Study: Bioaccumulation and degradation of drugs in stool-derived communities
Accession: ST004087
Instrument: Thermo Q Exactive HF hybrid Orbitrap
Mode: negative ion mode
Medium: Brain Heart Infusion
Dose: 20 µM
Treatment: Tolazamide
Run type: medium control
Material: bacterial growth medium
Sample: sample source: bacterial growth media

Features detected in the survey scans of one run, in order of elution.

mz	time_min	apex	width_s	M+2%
100.933	0.34	1.4e6	5	-
173.926	0.34	1.1e6	2	-
144.923	0.34	1.0e6	4	-
187.941	0.34	9.3e5	1	-
299.919	0.34	8.0e5	1	-
160.841	0.34	7.8e5	3	-
232.931	0.34	4.6e5	1	-
173.104	0.34	4.3e5	5	-
104.034	0.34	3.7e5	13	-
163.897	0.34	3.6e5	1	-
362.876	0.34	3.4e5	2	-
129.936	0.34	2.8e5	3	-
219.845	0.34	2.7e5	1	-
265.851	0.34	2.7e5	1	-
218.929	0.34	2.5e5	1	-
150.941	0.34	2.2e5	1	-
221.903	0.34	2.2e5	1	-
229.937	0.34	2.1e5	2	-
146.965	0.34	1.9e5	1	-
267.848	0.34	1.8e5	1	-
101.933	0.34	1.6e5	4	-
114.933	0.34	1.4e5	1	-
192.928	0.34	1.4e5	3	-
119.907	0.34	1.3e5	1	-
231.033	0.34	3.4e5	2	-
240.911	0.34	2.8e5	3	-
282.959	0.34	2.3e5	3	-
112.963	0.34	1.9e5	3	-
215.033	0.34	1.6e5	3	-
128.959	0.34	1.5e5	7	-
277.021	0.34	1.5e5	1	-
207.931	0.34	1.3e5	3	-
217.017	0.35	1.5e6	2	-
135.970	0.35	2.5e5	3	-
140.985	0.35	1.8e5	3	-
180.973	0.35	1.4e5	3	-
326.904	0.35	1.3e5	3	-
203.002	0.36	5.5e5	3	-
587.383	0.36	4.5e5	2	-
180.899	0.37	3.4e5	3	-
258.916	0.37	3.4e5	3	-
136.909	0.37	1.5e5	3	-
170.870	0.37	1.4e5	3	-
220.147	0.37	5.0e5	2	-
233.154	0.37	3.9e5	4	-
180.030	0.37	3.6e5	3	-
567.392	0.38	5.4e5	2	-
365.216	0.38	4.2e5	2	-
381.211	0.38	3.2e5	2	-
239.129	0.39	4.2e5	1	-
547.016	0.40	3.5e5	2	-
265.148	0.40	2.9e5	3	-
545.018	0.40	1.6e5	2	-
403.306	0.40	1.1e6	2	-
146.045	0.40	9.5e5	10	-
365.247	0.40	8.9e5	2	-
721.179	0.40	5.4e5	2	-
77.781	0.40	5.0e5	2	-
77.783	0.40	4.9e5	2	-
179.056	0.40	4.6e5	9	-
141.045	0.40	3.5e5	2	-
132.029	0.40	3.4e5	9	-
470.198	0.40	3.2e5	2	-
172.023	0.40	3.2e5	1	-
196.007	0.40	3.1e5	2	-
96.959	0.40	2.9e5	14	-
346.100	0.40	2.8e5	2	-
367.243	0.40	2.4e5	2	-
91.001	0.40	1.5e5	3	-
162.982	0.40	1.4e5	9	-
187.108	0.40	1.3e5	3	-
186.055	0.41	4.6e5	2	-
394.084	0.41	3.6e5	2	-
291.008	0.41	3.0e5	5	-
131.045	0.41	2.6e5	9	-
323.014	0.41	2.6e5	3	-
112.962	0.41	2.5e5	6	-
333.018	0.41	2.5e5	3	-
301.012	0.41	2.3e5	4	-
401.042	0.41	2.1e5	3	-
369.036	0.41	2.0e5	3	-
271.001	0.41	1.9e5	2	-
353.025	0.41	1.8e5	3	-
249.018	0.41	1.7e5	8	-
173.002	0.41	1.7e5	2	-
339.009	0.41	1.6e5	2	-
355.020	0.41	1.6e5	6	-
152.996	0.41	1.6e5	3	-
317.006	0.41	1.5e5	5	-
383.015	0.41	1.5e5	3	-
383.052	0.41	1.5e5	2	-
267.010	0.41	1.5e5	4	-
313.012	0.41	1.3e5	3	-
447.027	0.41	1.3e5	3	-
431.017	0.41	1.3e5	4	-
141.001	0.42	1.3e6	1	-
293.176	0.42	1.2e6	2	-
180.066	0.42	1.2e6	2	-
214.087	0.42	7.7e5	1	-
367.232	0.42	6.9e5	2	-
